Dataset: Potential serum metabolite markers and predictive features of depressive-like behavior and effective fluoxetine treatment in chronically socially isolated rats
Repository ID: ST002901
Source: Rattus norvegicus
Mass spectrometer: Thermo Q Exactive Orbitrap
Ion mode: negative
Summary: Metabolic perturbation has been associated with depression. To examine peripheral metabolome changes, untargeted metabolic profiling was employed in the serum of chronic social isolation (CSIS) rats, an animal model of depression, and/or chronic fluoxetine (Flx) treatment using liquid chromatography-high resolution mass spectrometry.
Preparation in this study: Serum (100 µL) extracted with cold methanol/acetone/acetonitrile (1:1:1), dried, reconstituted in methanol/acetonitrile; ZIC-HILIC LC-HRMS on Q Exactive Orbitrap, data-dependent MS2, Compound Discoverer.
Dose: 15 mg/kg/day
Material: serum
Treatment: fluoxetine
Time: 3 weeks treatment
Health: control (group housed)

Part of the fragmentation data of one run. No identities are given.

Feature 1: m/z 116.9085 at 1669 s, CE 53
(65.9063 22) / (73.0296 30) / (99.9267 100)

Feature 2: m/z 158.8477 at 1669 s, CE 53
(55.6336 89) / (65.0297 78) / (66.5283 82) / (77.5318 100) / (109.2386 95) / (123.1216 86) / (124.6261 100) / (132.0398 89)

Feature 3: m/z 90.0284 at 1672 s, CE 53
(54.7837 8) / (59.9289 7) / (61.8234 7) / (69.2364 8) / (70.4434 7) / (72.7095 7) / (73.0964 8) / (74.6988 7) / (90.0285 100)

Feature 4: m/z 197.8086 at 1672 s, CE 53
(89.1268 12) / (89.9915 11) / (91.9751 17) / (160.8436 33) / (162.8405 100) / (197.8094 51)

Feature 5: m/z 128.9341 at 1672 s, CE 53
(56.8090 78) / (57.4437 90) / (60.3246 91) / (63.8343 78) / (65.1842 84) / (73.9273 100) / (75.3955 98) / (83.7543 94) / (88.1042 95) / (91.9715 95)

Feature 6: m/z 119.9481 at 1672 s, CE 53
(50.5936 9) / (51.6447 9) / (61.9882 100) / (83.3987 11)

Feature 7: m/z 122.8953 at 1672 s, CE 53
(54.7758 72) / (64.3228 88) / (68.7454 93) / (74.5760 100)

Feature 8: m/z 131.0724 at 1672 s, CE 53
(50.9509 74) / (58.1103 78) / (73.1662 76) / (79.1138 81) / (85.0667 78) / (93.6702 84) / (122.6573 100)

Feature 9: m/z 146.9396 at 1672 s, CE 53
(61.9883 100) / (72.8576 5) / (88.6879 5) / (90.7505 5) / (92.5895 5) / (114.6564 5) / (124.6807 5)

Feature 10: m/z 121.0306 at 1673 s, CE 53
(60.9765 44) / (65.9255 48) / (80.9930 46) / (115.1361 45) / (121.0309 100)

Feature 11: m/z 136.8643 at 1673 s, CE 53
(59.0116 47) / (82.9333 52) / (89.0101 46) / (93.0356 100) / (136.8636 75)

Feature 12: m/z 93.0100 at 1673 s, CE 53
(65.0145 75) / (93.0103 100)

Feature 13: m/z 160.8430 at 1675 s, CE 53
(50.7737 4) / (60.7914 5) / (61.0182 4) / (65.6222 5) / (91.9754 6) / (104.8054 5) / (107.4509 6) / (132.4301 6) / (139.3926 5) / (160.8432 100)

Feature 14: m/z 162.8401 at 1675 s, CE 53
(74.0273 3) / (102.9785 3) / (121.9840 4) / (144.1298 4) / (162.8403 100)

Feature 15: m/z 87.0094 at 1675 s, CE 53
(53.4442 43) / (69.1682 52) / (75.6263 46) / (77.5092 52) / (87.0097 100)

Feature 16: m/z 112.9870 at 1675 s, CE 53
(53.0791 13) / (68.9957 100) / (91.1118 15) / (91.9741 21) / (92.9460 17)

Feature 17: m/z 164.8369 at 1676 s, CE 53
(50.1495 13) / (51.2142 14) / (55.1552 14) / (55.1957 13) / (59.1910 14) / (63.2707 16) / (66.5135 13) / (67.7318 18) / (80.3176 17) / (91.3849 16) / (153.1771 16) / (164.8375 100)

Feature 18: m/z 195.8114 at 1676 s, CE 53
(136.9302 10) / (160.8435 100) / (168.1984 11) / (195.8121 53)

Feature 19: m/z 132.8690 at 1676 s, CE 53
(51.3944 21) / (61.6558 21) / (67.1899 21) / (71.7190 22) / (79.1863 20) / (83.6350 23) / (91.9523 26) / (110.7398 23) / (132.8693 100)

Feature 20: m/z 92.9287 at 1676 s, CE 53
(52.4635 45) / (52.9140 40) / (54.5130 43) / (58.5561 48) / (65.0144 100) / (73.6197 61) / (78.1847 45) / (87.3806 53)

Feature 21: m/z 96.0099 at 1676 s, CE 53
(50.0032 52) / (54.5827 32) / (64.7976 25) / (68.0141 100) / (70.2432 28)

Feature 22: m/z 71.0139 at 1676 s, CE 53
(71.0139 100)

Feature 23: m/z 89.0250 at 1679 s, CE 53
(71.0140 3) / (87.0098 2) / (89.0251 100)

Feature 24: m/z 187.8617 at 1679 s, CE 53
(61.9882 100) / (75.9757 5) / (141.8693 93) / (159.8798 55) / (187.8615 9)

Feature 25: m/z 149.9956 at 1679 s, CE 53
(106.0060 53) / (109.7116 29) / (120.2359 30) / (149.9954 100)

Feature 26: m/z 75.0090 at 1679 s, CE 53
(61.5322 16) / (75.0091 100)

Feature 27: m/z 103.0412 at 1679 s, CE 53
(58.1592 53) / (59.0137 100) / (61.4734 80) / (94.8483 56) / (96.4607 60) / (100.9863 56) / (103.0414 89)

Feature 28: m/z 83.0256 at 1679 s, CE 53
(52.9473 30) / (58.7004 32) / (61.8674 31) / (63.3988 32) / (66.5991 35) / (77.4883 33) / (83.0255 100)

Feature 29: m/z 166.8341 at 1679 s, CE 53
(50.4439 72) / (59.4178 73) / (78.0335 77) / (83.6732 77) / (84.3664 88) / (111.5847 75) / (129.4957 100)

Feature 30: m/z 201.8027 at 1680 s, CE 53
(52.7592 81) / (56.3142 69) / (59.8790 80) / (60.8732 75) / (67.2747 74) / (74.7722 79) / (90.2103 81) / (104.2302 87) / (110.1277 84) / (143.3859 94) / (158.3826 91) / (164.8370 100) / (170.2106 80)

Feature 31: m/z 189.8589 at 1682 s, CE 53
(55.0576 13) / (61.9882 100) / (81.1036 13) / (134.0761 16) / (143.8667 68) / (161.8767 49)

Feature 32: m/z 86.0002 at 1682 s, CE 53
(50.6819 24) / (69.6914 24) / (77.0780 27) / (78.7289 28) / (86.0001 100)

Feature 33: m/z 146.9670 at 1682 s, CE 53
(61.9883 100) / (89.0253 5)

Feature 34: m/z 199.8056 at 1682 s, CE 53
(61.0394 24) / (162.8403 100) / (164.8374 85) / (199.8062 71)

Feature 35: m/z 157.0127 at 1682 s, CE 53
(55.7430 44) / (69.3510 40) / (72.1386 46) / (72.4369 41) / (89.0250 100) / (92.3173 44) / (102.3210 47) / (111.8736 42) / (113.3186 48) / (127.8361 46) / (139.6661 47)

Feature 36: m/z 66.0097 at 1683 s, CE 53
(60.2479 5) / (66.0098 100)

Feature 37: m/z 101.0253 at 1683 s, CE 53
(57.6570 81) / (74.6176 100) / (95.8108 89) / (96.4202 83)

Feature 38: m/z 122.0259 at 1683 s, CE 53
(54.5004 26) / (61.9883 100) / (65.3180 29) / (95.5443 32) / (107.4317 28) / (107.8115 31) / (117.3543 34)

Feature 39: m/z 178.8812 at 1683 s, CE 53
(57.9755 100) / (74.6667 32) / (94.1409 31) / (100.4130 33) / (104.0253 30) / (104.6785 32) / (167.1803 34)

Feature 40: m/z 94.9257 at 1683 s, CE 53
(51.3270 100) / (56.5828 92) / (59.2285 95) / (62.3595 92)
